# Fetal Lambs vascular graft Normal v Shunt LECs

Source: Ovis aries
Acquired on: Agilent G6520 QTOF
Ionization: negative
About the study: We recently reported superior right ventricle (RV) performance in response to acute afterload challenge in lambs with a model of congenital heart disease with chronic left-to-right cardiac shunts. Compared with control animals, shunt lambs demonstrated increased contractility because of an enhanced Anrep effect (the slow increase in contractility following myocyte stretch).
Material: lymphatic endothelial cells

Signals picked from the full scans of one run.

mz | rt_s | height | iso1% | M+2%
122.986 | 1660 | 6.0e2 | - | -
416.931 | 1660 | 5.5e2 | - | -
431.021 | 1660 | 5.4e2 | - | -
138.959 | 1660 | 5.4e2 | - | -
130.105 | 1662 | 6.1e2 | - | -
155.971 | 1663 | 1.9e3 | - | -
473.906 | 1663 | 1.8e3 | - | -
536.882 | 1663 | 1.3e3 | - | -
234.958 | 1663 | 1.0e3 | - | -
174.086 | 1663 | 7.5e2 | - | -
199.198 | 1664 | 1.7e3 | - | -
337.946 | 1664 | 1.4e3 | - | -
156.971 | 1664 | 1.3e3 | - | -
354.906 | 1664 | 7.0e2 | - | -
193.083 | 1664 | 6.3e2 | - | -
415.929 | 1664 | 6.3e2 | - | -
158.146 | 1665 | 8.5e2 | - | -
439.160 | 1665 | 7.9e2 | - | -
390.296 | 1665 | 5.9e2 | - | -
596.854 | 1666 | 4.9e2 | - | -
131.013 | 1666 | 4.7e2 | - | -
310.935 | 1667 | 1.5e3 | - | -
594.840 | 1667 | 1.1e3 | 55 | -
517.149 | 1667 | 7.8e2 | - | -
612.848 | 1667 | 7.7e2 | - | -
358.917 | 1667 | 6.3e2 | - | -
173.101 | 1667 | 5.2e2 | - | -
550.842 | 1668 | 4.8e2 | - | -
213.213 | 1669 | 7.0e2 | - | -
196.930 | 1669 | 6.7e2 | - | -
231.013 | 1669 | 5.4e2 | - | -
398.907 | 1670 | 2.1e3 | - | -
325.223 | 1670 | 7.8e2 | - | -
607.447 | 1670 | 4.7e2 | - | -
495.009 | 1670 | 4.3e2 | - | -
517.904 | 1670 | 4.2e2 | - | -
286.946 | 1671 | 1.5e3 | - | -
435.020 | 1671 | 5.5e2 | - | -
293.927 | 1672 | 1.3e3 | - | -
533.876 | 1672 | 8.6e2 | - | -
214.941 | 1672 | 5.0e2 | - | -
294.927 | 1673 | 8.2e2 | - | -
581.434 | 1673 | 6.6e2 | - | -
318.928 | 1673 | 6.0e2 | - | -
259.950 | 1673 | 6.0e2 | - | -
98.965 | 1673 | 5.0e2 | - | -
412.867 | 1674 | 2.0e3 | - | -
476.897 | 1674 | 1.8e3 | - | -
177.064 | 1674 | 1.2e3 | - | -
325.220 | 1674 | 8.0e2 | - | -
354.897 | 1674 | 8.0e2 | - | -
477.886 | 1674 | 7.9e2 | 51 | -
144.085 | 1674 | 6.8e2 | - | -
552.875 | 1675 | 1.0e3 | - | -
272.913 | 1675 | 9.0e2 | - | -
198.978 | 1675 | 8.1e2 | - | -
430.878 | 1675 | 7.4e2 | - | -
490.856 | 1675 | 7.1e2 | - | -
459.362 | 1675 | 6.1e2 | - | -
495.016 | 1675 | 5.8e2 | - | -
284.305 | 1676 | 1.0e3 | - | -
353.897 | 1676 | 7.1e2 | - | -
152.054 | 1676 | 7.1e2 | - | -
117.014 | 1676 | 6.3e2 | - | -
371.906 | 1676 | 6.1e2 | - | -
395.018 | 1676 | 5.1e2 | - | -
434.339 | 1676 | 4.6e2 | - | -
455.884 | 1677 | 8.6e2 | - | -
257.958 | 1677 | 6.7e2 | - | -
210.954 | 1677 | 6.2e2 | - | -
131.010 | 1677 | 4.8e2 | - | -
138.958 | 1677 | 4.8e2 | - | -
577.888 | 1677 | 4.0e2 | - | -
233.951 | 1678 | 1.2e3 | - | -
536.872 | 1679 | 1.3e3 | - | -
457.879 | 1679 | 1.1e3 | - | -
274.910 | 1679 | 9.6e2 | - | -
430.882 | 1679 | 8.5e2 | - | -
185.174 | 1679 | 7.1e2 | - | -
485.190 | 1679 | 4.9e2 | - | -
579.877 | 1679 | 4.8e2 | - | -
395.918 | 1680 | 2.3e3 | - | -
194.950 | 1680 | 1.6e3 | - | -
208.097 | 1680 | 1.5e3 | - | -
594.845 | 1680 | 1.0e3 | 62 | -
288.944 | 1680 | 8.4e2 | - | -
612.854 | 1680 | 6.5e2 | - | -
516.858 | 1680 | 5.1e2 | - | -
258.953 | 1681 | 2.3e3 | - | -
412.873 | 1681 | 1.8e3 | - | -
431.021 | 1681 | 6.4e2 | - | -
253.048 | 1681 | 5.7e2 | - | -
372.905 | 1681 | 4.7e2 | - | -
260.948 | 1681 | 4.3e2 | - | -
551.880 | 1681 | 4.3e2 | - | -
552.883 | 1682 | 1.0e3 | - | -
381.018 | 1682 | 7.0e2 | - | -
475.352 | 1682 | 4.2e2 | - | -
500.901 | 1682 | 4.1e2 | - | -
116.087 | 1683 | 1.2e3 | - | -
476.891 | 1684 | 1.9e3 | - | -
414.915 | 1684 | 1.8e3 | - | -
256.267 | 1684 | 1.6e3 | - | -
233.072 | 1684 | 1.1e3 | - | -
208.959 | 1684 | 1.0e3 | - | -
357.035 | 1686 | 7.2e2 | - | -
431.033 | 1686 | 6.1e2 | - | -
352.897 | 1687 | 1.6e3 | - | -
331.024 | 1687 | 1.0e3 | - | -
475.894 | 1688 | 2.1e3 | - | -
414.924 | 1688 | 1.8e3 | - | -
227.229 | 1688 | 1.8e3 | - | -
235.213 | 1688 | 1.6e3 | - | -
266.181 | 1688 | 1.5e3 | - | -
412.874 | 1689 | 2.1e3 | - | -
231.017 | 1689 | 6.3e2 | - | -
135.987 | 1689 | 5.5e2 | - | -
166.069 | 1689 | 4.9e2 | - | -
137.955 | 1689 | 4.8e2 | - | -
695.037 | 1689 | 4.6e2 | - | -
398.912 | 1690 | 2.2e3 | 22 | -
116.978 | 1690 | 1.4e3 | - | -
272.914 | 1690 | 8.8e2 | - | -
259.952 | 1690 | 5.5e2 | - | -
306.117 | 1690 | 5.1e2 | - | -
312.944 | 1690 | 5.1e2 | - | -
312.213 | 1690 | 4.5e2 | - | -
310.937 | 1691 | 1.6e3 | - | -
174.975 | 1691 | 1.6e3 | - | -
433.345 | 1691 | 9.4e2 | - | -
158.147 | 1691 | 8.5e2 | - | -
174.082 | 1691 | 7.0e2 | - | -
176.949 | 1691 | 6.2e2 | - | -
517.899 | 1691 | 4.4e2 | - | -
130.110 | 1691 | 4.2e2 | - | -
171.160 | 1692 | 2.2e3 | - | -
208.961 | 1692 | 1.1e3 | - | -
536.871 | 1692 | 1.1e3 | - | -
177.066 | 1692 | 1.0e3 | - | -
285.132 | 1692 | 8.9e2 | - | -
267.182 | 1692 | 8.5e2 | - | -
138.038 | 1692 | 8.5e2 | - | -
357.040 | 1692 | 7.5e2 | - | -
268.190 | 1692 | 6.4e2 | - | -
213.214 | 1692 | 6.3e2 | - | -
416.318 | 1692 | 5.5e2 | - | -
386.868 | 1692 | 4.1e2 | - | -
337.941 | 1693 | 1.5e3 | - | -
266.185 | 1693 | 1.3e3 | - | -
458.884 | 1693 | 9.8e2 | - | -
274.915 | 1693 | 8.8e2 | - | -
185.177 | 1693 | 8.0e2 | - | -
193.079 | 1693 | 7.2e2 | - | -
231.013 | 1693 | 6.9e2 | - | -
214.942 | 1693 | 6.7e2 | - | -
122.985 | 1693 | 6.3e2 | - | -
495.021 | 1693 | 5.7e2 | - | -
596.855 | 1693 | 5.1e2 | - | -
553.884 | 1693 | 4.8e2 | - | -
390.298 | 1693 | 4.7e2 | - | -
156.966 | 1694 | 1.5e3 | - | -
281.013 | 1694 | 1.1e3 | - | -
171.123 | 1694 | 7.2e2 | - | -
198.981 | 1694 | 6.9e2 | - | -
131.009 | 1694 | 5.4e2 | - | -
445.019 | 1694 | 4.8e2 | - | -
440.922 | 1694 | 4.8e2 | - | -
143.126 | 1695 | 2.2e3 | - | -
455.888 | 1695 | 8.5e2 | - | -
285.081 | 1695 | 7.2e2 | - | -
490.852 | 1695 | 6.9e2 | - | -
517.155 | 1695 | 6.0e2 | - | -
275.142 | 1695 | 5.1e2 | - | -
312.938 | 1695 | 4.7e2 | - | -
398.906 | 1696 | 2.0e3 | - | -
535.863 | 1696 | 1.5e3 | - | -
233.953 | 1696 | 1.2e3 | - | -
578.882 | 1696 | 8.4e2 | - | -
129.073 | 1696 | 6.9e2 | - | -
213.212 | 1696 | 5.8e2 | - | -
98.965 | 1696 | 5.6e2 | - | -
612.843 | 1697 | 6.3e2 | - | -
257.957 | 1697 | 5.4e2 | - | -
177.064 | 1698 | 1.1e3 | - | -
210.956 | 1698 | 6.7e2 | - | -
310.944 | 1700 | 1.6e3 | - | -
208.101 | 1700 | 1.4e3 | - | -
241.249 | 1700 | 8.8e2 | - | -
318.930 | 1700 | 5.4e2 | - | -
372.915 | 1700 | 4.2e2 | - | -
370.917 | 1701 | 1.3e3 | - | -
135.990 | 1701 | 7.3e2 | - | -
380.954 | 1701 | 4.8e2 | - | -
121.047 | 1702 | 2.0e3 | - | -
594.847 | 1702 | 1.0e3 | - | -
98.967 | 1702 | 5.6e2 | - | -
235.212 | 1703 | 1.3e3 | - | -
352.903 | 1705 | 2.1e3 | - | -
155.969 | 1705 | 1.2e3 | - | -
284.303 | 1705 | 8.7e2 | - | -
